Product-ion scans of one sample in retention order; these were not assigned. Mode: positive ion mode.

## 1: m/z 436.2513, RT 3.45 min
top: 436.253. mid: 420.177 402.172 388.195 370.148 238.088 222.057 194.068 169.060 168.047 162.094 161.100 140.054 133.067 131.088 107.048 105.069 97.010.

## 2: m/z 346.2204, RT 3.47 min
top: 346.221. mid: 344.270 247.148 166.069 152.054 140.053 134.095 105.069. low: 269.162 181.088 175.154 151.053 145.103 131.083 122.074 117.070 115.054 114.041.

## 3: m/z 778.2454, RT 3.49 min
top: 778.242. high: 554.152. mid: 776.390 775.405 702.220 647.210 630.201 619.191 570.148 556.128 543.126 526.159 457.231 430.199 398.113 373.187 353.170 170.080.

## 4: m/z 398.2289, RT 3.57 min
top: 398.230. high: 237.146. mid: 396.203 312.187 238.155. low: 196.097 137.062 134.092.

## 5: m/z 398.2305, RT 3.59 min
top: 398.231. high: 237.146. mid: 396.212 238.148 134.095. low: 222.142 202.086 165.130 105.070.

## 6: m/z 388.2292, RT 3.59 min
top: 388.230. mid: 372.236 358.183 356.203 343.150 340.180 273.193 193.094 178.067 171.116 166.067 149.020 142.076 139.060 107.083 105.070. low: 161.086 145.066.

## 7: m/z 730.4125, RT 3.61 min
top: 730.412. mid: 728.400 409.247 398.231 237.145. low: 494.301 430.208 399.241 398.191 397.188 388.204 374.207 371.182 366.210 359.241 316.160 287.139 188.085.

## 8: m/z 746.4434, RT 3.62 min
top: 746.446. mid: 398.230 237.146. low: 744.434 744.278 743.281 555.158 456.217 425.275 399.235 397.185 387.208 382.234 371.180 316.166 265.123 239.088 180.097.

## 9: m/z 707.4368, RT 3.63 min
top: 344.222 134.097. high: 707.440 691.405 500.312 360.252. mid: 692.409 516.342 501.313 361.256 345.225 342.241 342.206 316.227 246.116 210.115 179.068 155.141.

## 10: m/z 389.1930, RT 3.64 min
top: 374.213. high: 358.218 343.151 191.070 178.067 161.097 159.085 152.048 140.053 91.055. mid: 389.195 358.178 342.231 342.192 192.048 166.070 128.065 109.064.

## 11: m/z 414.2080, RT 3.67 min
top: 414.207. mid: 412.273 396.195 187.074 148.114 121.064. low: 412.183 333.139 236.108 220.052.

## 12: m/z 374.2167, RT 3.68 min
top: 374.218. high: 134.095. mid: 359.223 358.232 313.104 263.161 197.153 180.102 166.072 161.096 159.082 152.152 151.147 137.040 107.048 95.083. low: 342.197 149.131.

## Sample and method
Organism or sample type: Cyanobacteria
Mass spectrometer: maXis
Study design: A library of fractions from cyanobacterial collections was profiled by LC-MS/MS for natural product discovery on plates 32, 33 and 34. Runs are fractions of different collections plus solvent blanks; no experimental groups are compared.
Title: Cyanobacteria Plate 32 33 34
Tags: cyanobacterial extracts
MassIVE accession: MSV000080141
